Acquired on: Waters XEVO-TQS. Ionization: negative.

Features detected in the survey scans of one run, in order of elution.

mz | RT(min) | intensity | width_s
174.581 | 5.84 | 1.4e6 | 21
197.628 | 5.84 | 1.3e6 | 18
196.604 | 5.84 | 1.3e6 | 21
264.721 | 5.84 | 1.2e6 | 47
451.198 | 5.84 | 1.0e6 | 26
121.378 | 5.89 | 2.4e6 | 74
232.711 | 5.89 | 1.9e6 | 58
197.692 | 5.89 | 1.9e6 | 16
479.107 | 5.89 | 1.9e6 | 87
136.808 | 5.89 | 1.7e6 | 87
212.225 | 5.89 | 1.6e6 | 24
256.334 | 5.89 | 1.3e6 | 18
265.105 | 5.89 | 1.2e6 | 21
95.192 | 5.89 | 1.2e6 | 45
233.800 | 5.89 | 1.2e6 | 16
221.060 | 5.89 | 1.1e6 | 26
217.731 | 5.93 | 2.2e6 | 26
232.583 | 5.93 | 2.1e6 | 29
197.885 | 5.93 | 1.9e6 | 21
218.115 | 5.93 | 1.8e6 | 47
118.817 | 5.93 | 1.7e6 | 34
198.141 | 5.93 | 1.6e6 | 26
253.005 | 5.93 | 1.4e6 | 32
136.744 | 5.93 | 1.4e6 | 90
498.759 | 5.93 | 1.3e6 | 21
118.881 | 5.93 | 1.3e6 | 21
256.142 | 5.93 | 1.1e6 | 32
197.949 | 5.97 | 2.3e6 | 13
140.521 | 5.97 | 1.8e6 | 18
449.597 | 5.97 | 1.6e6 | 95
198.077 | 5.97 | 1.4e6 | 21
179.703 | 5.97 | 1.2e6 | 26
340.517 | 6.02 | 1.8e6 | 16
186.873 | 6.02 | 1.6e6 | 21
256.270 | 6.02 | 1.3e6 | 53
196.860 | 6.02 | 9.0e5 | 18
194.491 | 6.06 | 2.0e6 | 47
115.168 | 6.06 | 1.8e6 | 87
119.073 | 6.06 | 1.7e6 | 47
158.639 | 6.06 | 1.5e6 | 45
186.937 | 6.06 | 1.3e6 | 53
196.988 | 6.10 | 2.1e6 | 18
115.232 | 6.10 | 1.4e6 | 13
154.734 | 6.10 | 1.3e6 | 18
187.065 | 6.10 | 1.1e6 | 34
201.086 | 6.15 | 1.9e6 | 18
217.859 | 6.15 | 1.7e6 | 37
255.758 | 6.15 | 1.6e6 | 45
498.503 | 6.15 | 1.3e6 | 24
187.193 | 6.15 | 1.2e6 | 53
136.680 | 6.15 | 1.1e6 | 40
136.168 | 6.15 | 1.1e6 | 18
127.845 | 6.19 | 1.4e6 | 58
479.171 | 6.19 | 1.3e6 | 40
284.374 | 6.19 | 1.1e6 | 18
137.128 | 6.24 | 1.5e6 | 34
217.987 | 6.24 | 1.4e6 | 63
159.024 | 6.24 | 1.4e6 | 47
217.539 | 6.24 | 1.3e6 | 29
175.157 | 6.28 | 2.0e6 | 119
135.719 | 6.28 | 1.8e6 | 47
220.996 | 6.28 | 1.2e6 | 29
125.732 | 6.28 | 1.2e6 | 18
165.938 | 6.32 | 2.2e6 | 90
119.009 | 6.32 | 2.1e6 | 53
197.116 | 6.32 | 1.8e6 | 29
116.448 | 6.32 | 1.5e6 | 126
451.454 | 6.32 | 9.9e5 | 13
127.717 | 6.32 | 7.8e5 | 16
165.490 | 6.32 | 7.7e5 | 21
252.813 | 6.37 | 2.1e6 | 37
155.054 | 6.37 | 8.5e5 | 53
450.942 | 6.37 | 8.1e5 | 18
255.950 | 6.41 | 1.4e6 | 21
172.020 | 6.41 | 1.2e6 | 21
135.975 | 6.46 | 1.7e6 | 63
154.670 | 6.46 | 1.7e6 | 8
498.567 | 6.46 | 1.7e6 | 37
123.875 | 6.46 | 1.3e6 | 26
124.003 | 6.46 | 7.7e5 | 32
180.151 | 6.46 | 6.9e5 | 16
150.637 | 6.50 | 2.3e6 | 21
265.105 | 6.50 | 1.6e6 | 24
123.747 | 6.50 | 1.2e6 | 45
479.299 | 6.50 | 1.1e6 | 18
292.697 | 6.50 | 1.0e6 | 37
134.759 | 6.50 | 9.3e5 | 42
284.182 | 6.50 | 8.2e5 | 13
196.476 | 6.54 | 1.7e6 | 16
195.260 | 6.54 | 1.4e6 | 13
201.150 | 6.54 | 1.4e6 | 16
284.374 | 6.54 | 1.2e6 | 13
499.079 | 6.54 | 8.1e5 | 18
478.659 | 6.59 | 2.0e6 | 13
252.941 | 6.59 | 1.6e6 | 40
477.699 | 6.59 | 1.4e6 | 24
166.194 | 6.59 | 1.4e6 | 29
141.353 | 6.59 | 9.6e5 | 42
157.295 | 6.59 | 9.4e5 | 21
179.831 | 6.59 | 7.5e5 | 32
450.750 | 6.63 | 2.2e6 | 13
200.701 | 6.63 | 2.0e6 | 21
173.300 | 6.63 | 1.7e6 | 42
135.847 | 6.63 | 1.6e6 | 34
264.785 | 6.63 | 1.5e6 | 21
166.066 | 6.63 | 1.5e6 | 26
134.823 | 6.63 | 1.3e6 | 42
264.657 | 6.63 | 1.2e6 | 18
137.256 | 6.63 | 1.0e6 | 29
479.235 | 6.63 | 9.2e5 | 42
200.765 | 6.63 | 7.7e5 | 16
281.301 | 6.63 | 7.7e5 | 32
114.464 | 6.68 | 1.3e6 | 45
134.951 | 6.68 | 1.3e6 | 58
134.695 | 6.68 | 1.3e6 | 32
264.849 | 6.68 | 1.2e6 | 69
187.065 | 6.68 | 1.1e6 | 18
151.277 | 6.72 | 2.1e6 | 21
256.142 | 6.72 | 1.6e6 | 26
479.427 | 6.72 | 1.6e6 | 13
450.814 | 6.72 | 1.4e6 | 32
135.079 | 6.72 | 1.4e6 | 21
175.285 | 6.72 | 1.0e6 | 13
283.990 | 6.72 | 1.0e6 | 21
136.808 | 6.76 | 2.0e6 | 37
180.087 | 6.76 | 1.0e6 | 50
265.169 | 6.76 | 1.0e6 | 13
175.221 | 6.81 | 1.9e6 | 26
154.990 | 6.81 | 1.6e6 | 13
283.926 | 6.81 | 1.5e6 | 21
478.787 | 6.81 | 1.3e6 | 55
283.734 | 6.81 | 1.1e6 | 18
165.490 | 6.81 | 8.1e5 | 16
194.427 | 6.81 | 7.8e5 | 13
217.987 | 6.85 | 1.6e6 | 29
255.694 | 6.85 | 1.4e6 | 40
136.168 | 6.85 | 8.6e5 | 37
136.872 | 6.90 | 2.0e6 | 16
135.911 | 6.90 | 1.6e6 | 34
118.689 | 6.90 | 1.5e6 | 63
119.265 | 6.90 | 1.4e6 | 71
140.521 | 6.90 | 1.1e6 | 29
168.819 | 6.90 | 1.0e6 | 24
498.375 | 6.90 | 8.6e5 | 21
116.512 | 6.94 | 1.6e6 | 63
478.979 | 6.94 | 1.5e6 | 24
284.182 | 6.94 | 1.2e6 | 32
293.081 | 6.94 | 1.1e6 | 32
154.478 | 6.98 | 1.7e6 | 61
165.874 | 6.98 | 1.0e6 | 26
211.329 | 7.03 | 1.9e6 | 32
174.581 | 7.03 | 1.7e6 | 71
158.832 | 7.03 | 1.2e6 | 71
199.101 | 7.03 | 6.9e5 | 16
137.000 | 7.07 | 2.0e6 | 58
125.860 | 7.07 | 1.3e6 | 29
126.052 | 7.07 | 1.1e6 | 34
399.155 | 7.07 | 9.2e5 | 18
292.761 | 7.12 | 1.6e6 | 26
179.959 | 7.12 | 1.5e6 | 34
499.015 | 7.12 | 1.3e6 | 13
196.732 | 7.16 | 2.2e6 | 32
146.923 | 7.16 | 1.2e6 | 26
217.475 | 7.16 | 1.1e6 | 32
498.887 | 7.20 | 1.0e6 | 58
76.817 | 7.25 | 1.9e6 | 18
127.845 | 7.25 | 1.3e6 | 42
166.194 | 7.25 | 1.3e6 | 34
180.087 | 7.25 | 1.0e6 | 21
196.540 | 7.29 | 1.9e6 | 45
117.217 | 7.29 | 1.8e6 | 37
195.260 | 7.29 | 1.7e6 | 16
114.528 | 7.29 | 1.4e6 | 32
208.704 | 7.29 | 1.1e6 | 32
118.561 | 7.29 | 9.3e5 | 16
175.029 | 7.33 | 1.8e6 | 95
114.464 | 7.33 | 1.5e6 | 24
88.790 | 7.38 | 8.6e5 | 16
116.448 | 7.42 | 2.0e6 | 50
165.874 | 7.42 | 1.6e6 | 50
115.232 | 7.47 | 1.3e6 | 71
117.281 | 7.47 | 6.8e5 | 24
166.002 | 7.51 | 2.1e6 | 21
252.813 | 7.51 | 1.4e6 | 26
292.889 | 7.55 | 1.5e6 | 29
173.300 | 7.55 | 1.3e6 | 16
256.911 | 7.55 | 8.0e5 | 26
210.625 | 7.60 | 2.2e6 | 34
128.229 | 7.60 | 1.7e6 | 21
272.851 | 7.60 | 1.7e6 | 32
154.414 | 7.60 | 1.1e6 | 18
209.088 | 7.60 | 1.0e6 | 32
449.789 | 7.64 | 1.9e6 | 26
184.824 | 7.64 | 1.2e6 | 21
232.391 | 7.64 | 1.1e6 | 34
116.769 | 7.69 | 2.2e6 | 50
137.064 | 7.69 | 1.9e6 | 34
118.753 | 7.69 | 1.7e6 | 161
272.787 | 7.69 | 1.5e6 | 24
166.066 | 7.69 | 1.4e6 | 21
272.915 | 7.69 | 9.9e5 | 21
136.936 | 7.73 | 2.1e6 | 61
128.165 | 7.73 | 1.8e6 | 55
137.128 | 7.73 | 1.7e6 | 18
172.340 | 7.77 | 1.8e6 | 18
255.758 | 7.77 | 1.6e6 | 18
272.467 | 7.82 | 1.5e6 | 40
197.308 | 7.82 | 1.2e6 | 16
146.923 | 7.82 | 9.5e5 | 18
118.689 | 7.86 | 1.8e6 | 71
118.625 | 7.86 | 1.4e6 | 29
478.403 | 7.86 | 1.3e6 | 58
237.129 | 7.86 | 1.3e6 | 24
127.973 | 7.91 | 2.2e6 | 21
450.622 | 7.91 | 1.7e6 | 42
137.256 | 7.91 | 1.6e6 | 32
95.320 | 7.91 | 1.4e6 | 24
450.173 | 7.95 | 2.1e6 | 50
236.809 | 7.95 | 2.0e6 | 18
237.833 | 7.95 | 1.6e6 | 11
133.158 | 7.95 | 1.5e6 | 79
235.080 | 7.95 | 1.3e6 | 26
134.695 | 7.95 | 1.2e6 | 18
288.407 | 7.95 | 1.2e6 | 26
236.873 | 7.99 | 2.3e6 | 26
194.363 | 7.99 | 2.2e6 | 16
197.821 | 7.99 | 2.2e6 | 18
288.728 | 7.99 | 2.1e6 | 32
197.564 | 7.99 | 2.1e6 | 11
314.975 | 7.99 | 2.1e6 | 18
195.388 | 7.99 | 2.0e6 | 13
198.205 | 7.99 | 1.8e6 | 26
252.685 | 7.99 | 1.8e6 | 37
252.877 | 7.99 | 1.8e6 | 21
253.069 | 7.99 | 1.7e6 | 47
236.553 | 7.99 | 1.7e6 | 16
241.162 | 7.99 | 1.5e6 | 21
211.585 | 7.99 | 1.4e6 | 16
133.287 | 7.99 | 1.4e6 | 16
478.275 | 8.04 | 1.8e6 | 61
114.656 | 8.04 | 1.8e6 | 26
288.920 | 8.04 | 1.7e6 | 32
289.048 | 8.04 | 1.5e6 | 29
288.664 | 8.04 | 1.4e6 | 16
155.182 | 8.04 | 1.3e6 | 18
133.223 | 8.08 | 2.2e6 | 32
137.064 | 8.08 | 2.1e6 | 47
132.902 | 8.08 | 2.0e6 | 71
132.646 | 8.08 | 1.8e6 | 16
132.774 | 8.08 | 1.8e6 | 76
269.010 | 8.08 | 9.2e5 | 24
292.953 | 8.12 | 2.2e6 | 50
286.999 | 8.12 | 1.5e6 | 18
136.872 | 8.12 | 8.4e5 | 16
116.576 | 8.17 | 2.3e6 | 55
232.455 | 8.17 | 2.3e6 | 26
272.659 | 8.17 | 2.0e6 | 13
293.081 | 8.17 | 2.0e6 | 108
286.935 | 8.17 | 1.6e6 | 45
286.871 | 8.17 | 1.5e6 | 18
286.551 | 8.17 | 1.5e6 | 18
140.905 | 8.17 | 1.4e6 | 26
250.829 | 8.17 | 1.1e6 | 13
250.701 | 8.17 | 9.8e5 | 50
338.661 | 8.21 | 1.9e6 | 29
120.482 | 8.21 | 1.6e6 | 24
116.512 | 8.21 | 1.4e6 | 45
127.781 | 8.26 | 1.9e6 | 26
127.652 | 8.26 | 1.5e6 | 40
128.037 | 8.26 | 1.4e6 | 71
449.853 | 8.26 | 1.3e6 | 26
135.079 | 8.26 | 1.1e6 | 26
114.528 | 8.30 | 1.7e6 | 29
286.487 | 8.30 | 1.5e6 | 18
272.723 | 8.30 | 1.4e6 | 71
156.911 | 8.30 | 9.0e5 | 24
478.467 | 8.30 | 8.6e5 | 21
78.610 | 8.34 | 1.8e6 | 18
115.232 | 8.34 | 1.4e6 | 24
225.029 | 8.34 | 1.3e6 | 18
195.772 | 8.34 | 1.3e6 | 13
257.039 | 8.34 | 9.9e5 | 21
77.073 | 8.39 | 2.1e6 | 29
196.156 | 8.39 | 1.3e6 | 16
208.448 | 8.39 | 1.3e6 | 29
128.165 | 8.39 | 1.2e6 | 32
141.225 | 8.39 | 1.2e6 | 24
257.103 | 8.39 | 1.2e6 | 16
449.789 | 8.39 | 9.7e5 | 32
288.599 | 8.39 | 9.3e5 | 18
127.845 | 8.43 | 2.0e6 | 40
136.744 | 8.43 | 1.4e6 | 42
310.813 | 8.43 | 1.3e6 | 11
118.817 | 8.48 | 2.3e6 | 21
292.825 | 8.48 | 1.9e6 | 95
191.098 | 8.48 | 1.6e6 | 32
211.265 | 8.52 | 2.0e6 | 37
195.900 | 8.52 | 1.8e6 | 21
111.006 | 8.52 | 1.8e6 | 18
58.442 | 8.52 | 1.7e6 | 66
76.881 | 8.52 | 1.5e6 | 34
197.756 | 8.52 | 1.3e6 | 32
140.777 | 8.52 | 1.3e6 | 32
195.964 | 8.52 | 1.2e6 | 34
132.710 | 8.52 | 1.1e6 | 13
269.074 | 8.52 | 1.0e6 | 16
256.718 | 8.52 | 1.0e6 | 21
209.216 | 8.56 | 1.7e6 | 24
292.505 | 8.56 | 1.5e6 | 13
286.295 | 8.56 | 1.0e6 | 18
173.364 | 8.61 | 2.1e6 | 47
329.058 | 8.61 | 1.6e6 | 21
78.610 | 8.61 | 1.4e6 | 18
137.000 | 8.61 | 1.3e6 | 47
258.767 | 8.61 | 1.0e6 | 18
197.308 | 8.65 | 1.7e6 | 69
79.122 | 8.65 | 1.5e6 | 16
292.633 | 8.65 | 1.3e6 | 87
250.893 | 8.70 | 1.9e6 | 58
208.576 | 8.70 | 1.8e6 | 61
210.433 | 8.70 | 1.7e6 | 24
78.738 | 8.70 | 1.7e6 | 37
233.288 | 8.70 | 1.6e6 | 34
117.217 | 8.70 | 1.6e6 | 47
78.674 | 8.70 | 1.4e6 | 16
191.162 | 8.70 | 1.3e6 | 50
136.808 | 8.70 | 9.3e5 | 21
450.494 | 8.74 | 1.9e6 | 21
195.836 | 8.74 | 1.7e6 | 50
286.423 | 8.74 | 1.5e6 | 50
133.094 | 8.74 | 1.4e6 | 32
450.430 | 8.74 | 1.2e6 | 11
114.784 | 8.74 | 1.1e6 | 40
197.244 | 8.78 | 2.3e6 | 82
78.802 | 8.78 | 1.7e6 | 42
272.467 | 8.78 | 1.7e6 | 29
184.888 | 8.78 | 1.6e6 | 11
127.973 | 8.78 | 1.5e6 | 13
128.229 | 8.78 | 1.2e6 | 40
78.546 | 8.78 | 1.2e6 | 26
237.065 | 8.78 | 1.1e6 | 21
250.765 | 8.78 | 1.0e6 | 34
136.872 | 8.78 | 9.5e5 | 26
286.615 | 8.83 | 2.3e6 | 58
208.960 | 8.83 | 2.2e6 | 69
208.704 | 8.83 | 2.2e6 | 53
293.017 | 8.83 | 1.8e6 | 105
190.970 | 8.83 | 1.7e6 | 50
252.877 | 8.83 | 1.5e6 | 37
128.101 | 8.83 | 1.3e6 | 42
450.558 | 8.83 | 1.1e6 | 13
233.352 | 8.83 | 9.1e5 | 26
498.567 | 8.83 | 7.8e5 | 21
208.512 | 8.87 | 1.8e6 | 40
293.273 | 8.87 | 1.6e6 | 40
172.340 | 8.87 | 1.5e6 | 50
127.717 | 8.87 | 1.4e6 | 42
128.165 | 8.87 | 1.3e6 | 11
211.777 | 8.87 | 1.2e6 | 11
208.384 | 8.87 | 1.1e6 | 18
175.157 | 8.87 | 9.2e5 | 21
287.063 | 8.92 | 2.2e6 | 24
191.034 | 8.92 | 1.9e6 | 58
286.999 | 8.92 | 1.8e6 | 61
58.442 | 8.92 | 1.5e6 | 37
154.350 | 8.92 | 1.0e6 | 13
198.973 | 8.92 | 1.0e6 | 34
195.772 | 8.92 | 9.1e5 | 26
234.888 | 8.92 | 8.7e5 | 47
272.851 | 8.96 | 2.2e6 | 29
209.152 | 8.96 | 1.9e6 | 42
286.871 | 8.96 | 1.8e6 | 40
287.191 | 8.96 | 1.6e6 | 26
293.145 | 8.96 | 1.5e6 | 53
272.595 | 8.96 | 1.5e6 | 42
79.058 | 8.96 | 1.4e6 | 55
250.701 | 8.96 | 1.3e6 | 40
258.767 | 8.96 | 1.2e6 | 40
253.069 | 8.96 | 7.6e5 | 18
173.621 | 9.00 | 2.0e6 | 16
217.155 | 9.00 | 2.0e6 | 21
154.414 | 9.00 | 1.7e6 | 50
251.085 | 9.00 | 1.5e6 | 37
141.161 | 9.00 | 1.4e6 | 21
272.915 | 9.05 | 1.8e6 | 71
272.531 | 9.05 | 1.2e6 | 37
288.792 | 9.05 | 1.0e6 | 29
96.857 | 9.05 | 8.3e5 | 21
209.088 | 9.09 | 2.4e6 | 24
286.679 | 9.09 | 1.8e6 | 95
292.697 | 9.09 | 1.7e6 | 63
175.029 | 9.09 | 1.6e6 | 37
211.329 | 9.09 | 1.5e6 | 21
293.337 | 9.09 | 1.5e6 | 55
234.952 | 9.09 | 1.3e6 | 40
252.621 | 9.09 | 1.2e6 | 37
210.497 | 9.14 | 1.8e6 | 47
136.936 | 9.14 | 1.7e6 | 34
272.787 | 9.14 | 1.7e6 | 32
174.581 | 9.14 | 1.7e6 | 24
